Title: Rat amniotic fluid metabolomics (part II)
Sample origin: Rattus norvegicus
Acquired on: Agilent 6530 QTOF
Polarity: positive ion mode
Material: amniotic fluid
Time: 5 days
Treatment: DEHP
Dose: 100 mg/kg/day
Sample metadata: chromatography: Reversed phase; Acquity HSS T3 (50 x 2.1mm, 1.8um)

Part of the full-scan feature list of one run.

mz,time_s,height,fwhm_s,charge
170.008,107,1.8e3,4,-
284.100,108,4.1e3,6,-
559.151,108,5.4e3,3,1
86.060,108,1.9e3,7,-
295.159,109,3.2e3,12,-
307.046,109,2.8e3,5,-
186.058,110,3.1e3,11,-
145.035,110,5.4e3,7,-
184.041,110,3.2e3,5,-
58.066,111,6.0e3,6,-
206.048,111,3.8e3,9,-
157.083,112,3.5e3,5,-
276.145,112,5.3e3,12,-
151.039,112,1.9e3,4,-
143.959,113,1.9e3,38,-
182.985,115,4.7e3,44,-
375.114,115,3.0e3,5,-
178.122,116,3.3e3,33,-
297.107,116,2.5e3,5,-
174.991,116,2.4e3,43,-
145.041,116,2.4e3,9,-
262.163,116,2.4e3,8,-
155.080,117,3.3e3,12,-
262.166,117,2.2e3,4,-
130.004,117,2.0e3,7,-
212.091,118,4.8e3,6,-
144.987,118,2.1e3,44,-
177.949,119,2.3e3,29,-
97.971,121,3.4e3,45,-
182.083,121,2.2e3,5,-
274.155,121,4.1e3,17,-
275.153,123,2.8e3,17,-
170.993,123,2.0e3,6,-
126.980,123,3.9e3,17,-
136.071,124,2.9e3,4,-
298.103,124,2.7e3,5,-
147.057,126,5.0e3,4,1
145.042,126,2.0e3,8,-
100.112,127,2.6e3,5,-
161.018,128,2.7e3,13,-
94.065,129,3.5e3,8,1
231.072,129,4.2e3,6,-
187.040,129,2.9e3,9,-
229.063,129,2.0e3,3,-
136.074,130,4.4e3,5,-
163.086,130,2.9e3,8,-
140.068,132,2.5e3,38,-
245.149,133,4.3e3,15,-
196.029,133,4.2e3,16,-
241.155,133,3.4e3,5,-
241.153,133,3.3e3,7,-
126.086,133,2.6e3,19,-
151.095,134,1.8e3,11,-
226.107,134,3.6e3,4,-
203.053,134,3.1e3,30,-
185.039,134,2.3e3,9,-
143.036,135,1.8e3,39,-
167.014,135,4.8e3,42,-
201.009,135,1.8e3,15,-
144.102,137,2.9e3,8,-
142.965,137,3.4e3,35,-
126.982,138,3.8e3,14,-
172.977,138,9.6e3,44,-
298.113,138,2.2e3,6,1
145.041,138,2.0e3,9,-
200.072,139,3.0e3,7,-
272.135,140,1.8e3,9,-
320.097,140,3.5e3,5,-
311.089,143,1.0e4,5,1
147.077,143,2.5e3,17,-
175.084,145,3.2e3,10,-
194.082,145,2.6e3,10,-
237.052,146,2.1e3,5,-
169.059,147,4.6e3,10,-
204.006,147,4.0e3,9,-
467.050,147,2.8e3,7,-
737.203,147,2.4e3,8,1
594.106,147,1.8e3,6,-
107.017,147,4.6e3,8,-
451.621,147,3.4e3,6,2
685.265,147,2.2e3,6,1
542.160,147,1.9e3,7,-
765.201,148,4.9e3,6,1
572.117,148,4.3e3,7,1
714.213,148,2.3e3,6,1
93.039,148,2.0e3,8,-
462.608,148,1.9e3,5,-
578.130,148,9.3e3,6,1
397.079,148,6.0e3,6,1
148.042,148,5.6e3,9,-
550.136,148,3.0e3,7,1
571.116,148,2.6e3,5,-
178.086,148,2.3e3,10,-
462.613,148,2.3e3,7,-
549.132,148,2.3e3,7,-
671.665,148,1.9e3,6,2
758.183,148,1.8e3,6,-
265.975,148,1.8e3,9,-
331.131,149,6.3e3,7,-
759.185,149,4.0e3,7,1
